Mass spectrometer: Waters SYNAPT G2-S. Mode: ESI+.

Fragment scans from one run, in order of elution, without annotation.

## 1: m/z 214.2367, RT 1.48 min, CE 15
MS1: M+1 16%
mz,intensity
59.082,5
80.045,15
135.152,10
142.065,13
159.077,13
159.984,14
172.064,8
175.088,9
198.089,6
198.203,6
200.093,8
214.236,100

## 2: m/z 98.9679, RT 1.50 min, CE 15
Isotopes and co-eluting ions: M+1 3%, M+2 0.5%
mz,intensity
52.049,45
66.047,27
72.087,24
80.912,25
80.992,39
90.996,25
92.963,58
96.890,100

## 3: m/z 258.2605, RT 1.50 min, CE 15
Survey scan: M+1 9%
mz,intensity
96.989,7
107.063,9
110.086,8
169.092,10
173.147,25
174.089,7
181.065,12
190.120,8
191.197,13
204.100,29
205.196,18
216.219,9
240.251,30
258.258,100

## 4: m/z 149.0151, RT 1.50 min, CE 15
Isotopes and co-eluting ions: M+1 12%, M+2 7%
mz,intensity
75.018,57
78.980,100
92.103,41
97.059,41
107.053,52
120.057,87
122.005,43
133.066,35

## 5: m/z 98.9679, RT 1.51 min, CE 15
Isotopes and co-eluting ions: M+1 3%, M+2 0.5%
mz,intensity
71.126,50
71.162,100
71.198,45

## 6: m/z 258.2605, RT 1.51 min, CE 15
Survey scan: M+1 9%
mz,intensity
104.051,31
109.017,24
115.047,35
148.071,43
151.085,35
178.093,28
183.018,27
187.026,30
200.089,49
201.147,36
203.103,43
240.252,40
241.125,36
258.258,100

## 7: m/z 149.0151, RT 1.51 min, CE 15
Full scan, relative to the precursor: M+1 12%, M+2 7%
mz,intensity
50.099,41
51.163,40
54.538,100
107.288,62
110.764,38
132.075,57
135.080,41

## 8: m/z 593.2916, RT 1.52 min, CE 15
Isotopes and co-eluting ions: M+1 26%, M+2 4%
mz,intensity
84.915,9
97.994,7
126.932,9
132.038,7
173.115,7
192.027,44
210.036,12
264.043,35
265.046,10
323.058,21
325.046,7
341.067,100
453.438,7
593.289,14

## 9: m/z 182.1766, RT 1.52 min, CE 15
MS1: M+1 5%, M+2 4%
mz,intensity
66.039,43
83.082,30
100.105,47
102.960,59
124.014,41
127.110,92
147.996,27
164.069,100
165.091,67
167.146,43
180.066,29
182.175,32
182.179,71

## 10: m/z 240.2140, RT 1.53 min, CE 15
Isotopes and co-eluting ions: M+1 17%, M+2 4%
mz,intensity
80.990,55
83.079,53
97.065,73
98.970,35
112.088,36
118.056,37
122.943,41
142.149,87
149.082,63
160.963,45
180.108,39
183.048,41
221.146,36
240.216,100

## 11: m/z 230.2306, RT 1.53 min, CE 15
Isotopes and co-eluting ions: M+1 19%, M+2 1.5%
mz,intensity
91.049,21
98.053,38
120.033,34
135.106,100
147.068,30
147.079,44
147.993,28
159.077,35
170.149,34
189.101,96
198.903,80
204.065,56
211.078,51
230.231,55

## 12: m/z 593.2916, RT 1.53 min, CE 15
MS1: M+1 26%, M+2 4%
mz,intensity
114.029,9
192.028,100
222.037,27
243.093,12
264.041,78
323.052,13
323.060,19
341.066,54
341.073,36
342.067,10
435.070,12
556.181,10
570.116,9
593.290,12
